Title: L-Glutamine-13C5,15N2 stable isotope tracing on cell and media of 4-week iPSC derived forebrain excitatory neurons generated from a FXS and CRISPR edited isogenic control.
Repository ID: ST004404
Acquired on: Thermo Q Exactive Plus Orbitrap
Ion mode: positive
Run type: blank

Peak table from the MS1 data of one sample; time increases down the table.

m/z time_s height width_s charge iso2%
262.128 645 5.0e4 19 - -
365.207 645 4.4e4 17 - -
503.867 645 4.4e4 9 - -
149.096 645 4.3e4 10 - -
210.113 645 4.1e4 12 - -
75.064 645 3.7e4 13 - -
212.085 647 1.1e5 26 - -
294.155 647 1.0e5 23 - -
396.914 647 8.6e4 10 - -
405.913 647 8.6e4 13 - -
292.942 647 6.7e4 10 - -
198.128 647 4.9e4 112 - -
280.119 647 4.9e4 16 - -
164.092 647 4.4e4 35 - -
127.058 647 4.0e4 19 - -
345.087 647 3.8e4 12 - -
166.014 648 2.3e5 16 - -
189.090 648 1.6e5 10 - -
212.087 648 8.2e4 22 - -
276.144 648 6.4e4 22 - -
257.932 648 5.4e4 9 - -
211.108 648 5.2e4 42 - -
301.937 648 4.8e4 10 - -
424.944 648 4.8e4 9 - -
293.098 648 4.1e4 10 - -
114.105 648 4.0e4 23 - -
96.081 650 7.9e5 96 - -
214.091 650 6.3e5 22 1 -
223.119 650 6.1e5 26 - -
224.111 650 2.6e5 26 - -
244.024 650 2.3e5 19 - -
131.086 650 2.1e5 148 - -
527.083 650 1.4e5 13 - -
140.038 650 1.3e5 25 - -
260.001 650 1.2e5 17 - -
549.065 650 1.0e5 13 - -
276.964 650 8.8e4 12 - -
212.106 650 8.7e4 19 - -
428.989 650 7.1e4 12 - -
269.169 650 6.7e4 29 - -
